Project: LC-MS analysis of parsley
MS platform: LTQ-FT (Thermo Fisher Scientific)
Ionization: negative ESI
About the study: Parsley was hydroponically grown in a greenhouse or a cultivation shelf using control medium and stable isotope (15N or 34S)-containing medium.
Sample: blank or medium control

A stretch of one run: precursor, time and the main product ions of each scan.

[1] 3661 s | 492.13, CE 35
456.24:999 454.31:353 445.39:205 455.26:202 453.67:87 446.37:56 407.04:32 473.96:26 457.02:18 447.42:12

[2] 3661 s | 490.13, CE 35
454.25:999 452.28:35 443.61:33 446.25:16 472.70:15 444.49:13 393.64:12

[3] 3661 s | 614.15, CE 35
578.45:999 595.66:976 519.46:748 517.66:740 566.90:608 577.02:516 596.68:486 453.46:480 549.29:440 528.89:398

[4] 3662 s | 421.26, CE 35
375.46:999 386.23:919 374.77:858 403.09:856 357.40:803 385.46:608 227.27:321 382.94:296 411.88:266 384.34:196

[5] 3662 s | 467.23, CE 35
420.68:999 423.28:959 448.78:363 399.20:345 419.73:310 457.50:239 407.02:231 421.63:172 314.92:137 424.21:133

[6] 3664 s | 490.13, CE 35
454.25:999 452.35:28 443.43:26 444.21:21 472.71:21 455.32:20 471.51:18

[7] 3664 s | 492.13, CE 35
456.25:999 454.25:525 455.25:364 445.36:243 446.52:73 407.10:51 473.91:47 472.82:16 492.44:13

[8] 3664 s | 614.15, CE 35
587.34:999 568.33:869 517.85:857 614.41:712 569.22:667 546.08:646 542.08:483 265.12:347 596.97:341 598.96:312

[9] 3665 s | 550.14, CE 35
454.28:999 219.85:746 514.26:259 201.86:238 531.72:238 504.40:165 532.57:148 492.34:133 505.44:79 530.60:74

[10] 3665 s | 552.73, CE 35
456.28:999 221.95:743 516.34:222 508.34:201 457.33:168 514.33:136 534.25:103 529.30:91 535.03:91 481.78:88

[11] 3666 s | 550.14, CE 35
454.39:999 219.86:636 532.02:218 201.90:128 513.84:114 482.87:101 474.22:85 453.74:64 535.43:60 460.01:54

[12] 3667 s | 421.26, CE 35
375.30:999 357.46:454 403.16:331 325.24:186 356.70:138 339.49:109 386.23:108 353.21:93 329.41:91 377.39:65

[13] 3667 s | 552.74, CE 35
221.86:999 456.28:992 516.06:413 506.17:321 203.74:243 507.21:223 552.93:221 514.40:151 457.34:127 508.86:123

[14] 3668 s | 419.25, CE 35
373.24:999 355.26:418 384.04:144 375.33:80 337.47:71 401.15:56 374.08:41 323.24:33 341.37:32 217.20:29

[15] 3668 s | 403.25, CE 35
357.22:999 339.35:741 385.22:364 367.24:211 293.14:169 335.24:140 307.12:134 368.30:110 173.15:104 359.20:86

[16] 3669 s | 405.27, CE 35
359.23:999 341.48:169 387.20:96 369.58:88 396.68:34 320.93:30 311.00:28 370.46:21 345.20:15 285.19:15

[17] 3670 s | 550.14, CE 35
454.27:999 219.86:812 514.40:480 201.83:113 167.12:59 532.06:47 478.23:39 433.22:37 507.82:35 504.72:34

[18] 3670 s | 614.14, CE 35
593.43:999 596.57:859 541.61:717 551.59:586 567.90:556 193.08:395 584.51:353 578.36:312 595.52:283 569.25:258

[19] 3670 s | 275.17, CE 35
257.18:999 259.26:28

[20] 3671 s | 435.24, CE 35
389.01:999 398.99:886 350.77:874 371.26:838 400.37:725 390.84:643 318.92:508 393.14:503 389.84:485 417.33:382

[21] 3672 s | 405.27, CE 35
359.31:999 341.30:240 387.26:153 370.09:87 342.75:36 259.15:34 369.24:32 308.85:30 361.39:28 389.17:27

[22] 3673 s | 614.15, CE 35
582.36:999 596.09:870 570.09:649 605.12:549 546.22:441 499.46:416 528.57:380 592.99:315 476.93:294 542.49:248

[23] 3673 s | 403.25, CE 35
357.14:999 339.36:456 385.15:326 359.15:138 367.44:121 385.81:89 289.08:70 341.49:69 334.79:60 343.39:48

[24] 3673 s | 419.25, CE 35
373.20:999 355.39:441 375.28:122 402.16:112 337.46:100 401.53:96 400.78:75 383.28:64 392.41:64 399.23:43

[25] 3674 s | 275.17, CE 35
257.24:999 231.15:25 259.11:25

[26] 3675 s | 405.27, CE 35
359.28:999 341.36:225 387.27:117 370.01:71 331.00:40 309.15:36 337.12:27 369.02:23 269.22:23 247.30:23

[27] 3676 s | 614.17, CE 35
597.10:999 595.86:713 577.90:461 518.26:353 525.67:336 568.11:276 508.42:140 345.50:134 594.98:131 570.30:115

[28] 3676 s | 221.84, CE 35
203.91:999 222.05:118 176.96:93 177.96:43 109.09:41 205.15:40 202.69:32 125.11:17 165.19:14

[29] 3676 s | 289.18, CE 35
271.24:999 174.96:15 273.26:10 253.32:10

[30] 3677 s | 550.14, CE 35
456.46:999 221.85:564 515.89:269 533.99:210 203.84:195 525.75:115 528.57:94 505.80:88 220.71:84 514.10:84

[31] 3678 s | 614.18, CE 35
568.01:999 341.47:961 595.52:823 596.46:653 594.82:601 554.17:529 517.95:528 593.43:463 458.34:380 566.72:285

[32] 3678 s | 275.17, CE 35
257.17:999 259.23:42 231.15:27

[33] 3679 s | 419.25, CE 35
373.18:999 355.24:344 401.30:218 384.26:80 399.20:76 413.44:72 382.96:50 249.36:49 390.79:48 411.19:46

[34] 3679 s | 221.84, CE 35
203.88:999 221.98:123 177.05:81 186.05:56 205.15:42 206.33:34 202.81:33 161.98:22 182.23:22 167.98:22

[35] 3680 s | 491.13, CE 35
454.24:999 455.25:443 445.41:199 473.03:190 453.61:59 456.26:58 452.22:38 444.80:29 381.13:14 407.18:13

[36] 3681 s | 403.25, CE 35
357.21:999 339.37:405 385.56:324 384.93:200 307.01:129 357.92:92 383.23:74 397.32:73 150.71:73 367.96:70

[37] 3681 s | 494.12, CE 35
457.28:999 456.33:788 458.31:698 455.34:373 475.82:135 447.30:54 476.54:50 377.36:39 204.96:26 398.33:25

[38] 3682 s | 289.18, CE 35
271.34:999 270.74:42 273.27:29 260.02:11 245.15:11

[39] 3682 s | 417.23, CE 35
371.11:999 353.47:476 399.23:432 244.71:104 381.21:75 379.19:59 400.18:58 373.17:56 357.47:41 389.03:40

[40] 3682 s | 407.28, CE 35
310.93:999 361.21:421 389.20:421 292.92:208 311.91:124 371.18:113 343.48:106 338.97:86 389.98:83 372.27:70

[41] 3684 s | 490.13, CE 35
454.22:999 443.74:30 472.47:22 452.38:15

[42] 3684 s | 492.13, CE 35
456.26:999 454.29:519 455.40:360 445.36:191 446.33:80 473.81:32 406.94:21 453.14:20 483.47:16

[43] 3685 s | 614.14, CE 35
586.57:999 523.60:543 526.37:542 515.40:528 529.10:508 270.60:450 569.41:430 576.30:383 593.68:340 578.35:314

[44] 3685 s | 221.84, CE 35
203.87:999 221.71:142 205.09:116 178.06:108 175.09:18 177.05:18 178.85:18 194.72:13 146.36:13

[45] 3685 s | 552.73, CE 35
456.29:999 221.87:467 534.46:407 516.25:272 514.15:143 203.96:121 506.44:115 457.24:107 509.06:88 552.96:80

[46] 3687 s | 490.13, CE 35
454.23:999 452.15:30 443.46:19 444.23:16 471.50:15

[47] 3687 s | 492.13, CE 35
456.29:999 454.25:504 455.43:315 445.36:197 474.22:32 446.48:26 407.12:21 473.45:19 463.33:15

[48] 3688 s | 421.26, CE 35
357.38:999 375.30:478 386.32:212 339.34:206 325.40:206 403.12:177 417.43:175 358.24:171 281.29:141 384.57:106

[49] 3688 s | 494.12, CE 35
456.30:999 458.28:756 455.39:436 457.27:377 475.68:103 467.01:81 450.31:72 477.00:59 446.97:56 360.82:37

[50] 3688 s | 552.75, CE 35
456.32:999 221.87:815 516.37:581 457.27:364 534.56:302 506.21:266 203.93:192 514.35:175 544.14:141 495.75:100

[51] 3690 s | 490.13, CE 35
454.24:999 444.47:23 452.35:21 455.10:18 472.21:17 451.65:17 443.49:16 446.62:12 387.07:12

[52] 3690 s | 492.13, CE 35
456.24:999 454.24:454 455.26:339 445.39:271 446.39:39 407.14:22 465.45:20 474.02:19 456.87:14 234.98:13

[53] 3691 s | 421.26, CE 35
357.38:999 375.34:663 403.01:381 325.30:330 321.66:301 308.00:268 353.06:263 339.48:220 374.51:197 401.42:180

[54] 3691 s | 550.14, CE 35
454.32:999 219.94:502 514.27:282 201.81:257 532.66:151 503.87:130 526.64:110 531.75:102 464.98:65 508.84:61

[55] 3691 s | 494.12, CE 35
456.27:999 458.26:653 457.29:552 455.29:258 475.36:127 476.14:112 447.56:108 397.78:72 409.01:50 449.96:43

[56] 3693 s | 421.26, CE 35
375.14:999 357.32:782 339.45:356 403.27:170 412.40:116 386.28:114 325.29:103 371.75:87 385.06:80 361.36:72

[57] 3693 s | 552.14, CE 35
456.24:999 221.87:652 516.11:243 514.20:230 534.19:203 219.87:168 484.24:161 204.00:137 508.08:96 310.42:89

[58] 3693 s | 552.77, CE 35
221.85:999 456.27:864 534.78:354 457.48:269 516.19:261 514.19:135 517.23:126 219.92:124 222.82:123 203.71:121

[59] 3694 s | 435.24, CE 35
389.12:999 417.28:470 371.40:453 339.11:382 416.34:322 335.48:318 367.20:285 391.34:284 257.25:248 400.16:228

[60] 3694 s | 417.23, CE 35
371.21:999 353.22:670 381.30:449 399.27:354 345.15:213 217.05:211 398.51:203 373.96:175 335.14:171 373.29:168
